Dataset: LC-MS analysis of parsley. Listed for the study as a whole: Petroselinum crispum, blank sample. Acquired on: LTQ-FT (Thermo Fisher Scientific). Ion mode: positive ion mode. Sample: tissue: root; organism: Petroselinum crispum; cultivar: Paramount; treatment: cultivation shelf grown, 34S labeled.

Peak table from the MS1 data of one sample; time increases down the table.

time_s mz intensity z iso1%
2381 449.1640 1.8e4 - -
2381 747.0893 1.7e4 - -
2381 560.3216 1.5e4 - -
2384 592.2628 2.9e4 - -
2384 324.1076 2.7e4 - -
2384 575.2323 2.6e4 - -
2384 443.2980 2.5e4 - -
2384 521.2026 2.3e4 - -
2388 399.2009 6.0e4 - -
2388 387.0927 2.5e4 - -
2388 665.2462 2.3e4 - -
2388 381.1905 2.0e4 - -
2388 416.2269 1.8e4 - -
2388 488.1494 1.6e4 - -
2388 507.2066 1.3e4 - -
2391 499.2375 8.3e4 1 20
2391 885.3969 5.8e4 - -
2391 404.1185 5.5e4 - -
2391 813.2084 3.7e4 - -
2391 610.2348 2.7e4 - -
2391 472.1534 2.4e4 - -
2391 562.1781 2.1e4 - -
2391 401.1442 1.7e4 - -
2394 535.1805 5.0e4 1 27
2394 467.0812 4.4e4 - -
2394 773.2481 3.9e4 - -
2394 681.2372 3.5e4 - -
2394 353.1436 3.1e4 - -
2394 725.1909 1.6e4 - -
2398 411.1133 9.3e4 - -
2398 249.0600 1.6e4 - -
2398 967.4136 1.4e4 - -
2402 800.2806 1.7e5 1 39
2402 522.2184 7.8e4 - -
2402 505.1624 4.3e4 1 27
2402 249.1232 4.1e4 - -
2402 416.1897 3.2e4 - -
2402 355.1174 3.2e4 - -
2402 523.1838 2.7e4 - -
2402 573.1673 2.7e4 - -
2402 502.2752 2.6e4 - -
2402 437.1651 2.3e4 - -
2402 411.1760 2.2e4 - -
2402 229.1436 1.4e4 - -
2402 612.6456 1.4e4 - -
2405 757.2179 1.1e5 - -
2405 591.1912 1.1e5 - -
2405 391.1960 3.6e4 - -
2405 408.2222 3.5e4 - -
2405 962.2440 2.5e4 - -
2405 343.1166 1.7e4 - -
2410 608.2150 1.3e5 1 30
2410 377.2068 7.0e4 - -
2410 425.1435 2.7e4 - -
2410 503.1924 2.6e4 - -
2414 642.2389 5.5e4 1 31
2414 380.1910 5.5e4 - -
2414 347.0957 3.9e4 - -
2414 604.2682 3.4e4 1 34
2414 345.1542 3.2e4 - -
2414 728.2374 3.0e4 - -
2414 594.1836 2.0e4 - -
2414 559.1456 1.9e4 - -
2419 607.2025 1.6e5 - -
2419 488.1486 5.1e4 - -
2419 432.1843 1.8e4 - -
2419 699.2520 1.7e4 - -
2424 418.2040 1.7e4 - -
2424 537.1942 1.6e4 - -
2429 606.2027 1.2e5 - -
2429 561.1842 8.5e4 - -
2429 589.1758 7.0e4 - -
2429 511.2381 3.6e4 - -
2429 578.2073 2.2e4 - -
2429 631.2630 2.1e4 - -
2429 796.2671 2.0e4 - -
2429 369.1178 1.7e4 - -
2429 528.2658 1.6e4 - -
2434 413.1073 6.9e4 1 20
2434 656.2176 6.8e4 1 36
2434 591.1654 3.3e4 - -
2434 549.1424 2.2e4 - -
2434 286.1282 1.9e4 - -
2439 445.1437 1.2e5 1 22
2439 499.2390 5.3e4 - -
2439 497.2224 3.9e4 1 37
2439 586.2454 3.1e4 - -
2439 467.0823 1.8e4 - -
2439 577.2497 1.4e4 - -
2442 551.2110 8.3e4 1 25
2442 717.2021 7.2e4 - -
2442 450.2070 4.4e4 - -
2442 679.2247 4.0e4 - -
2442 430.1338 3.8e4 - -
2442 834.2409 3.4e4 - -
2442 787.2640 3.2e4 - -
2442 879.2511 3.1e4 - -
2442 251.0911 1.8e4 - -
2442 171.0762 1.5e4 - -
2442 520.2078 1.3e4 - -
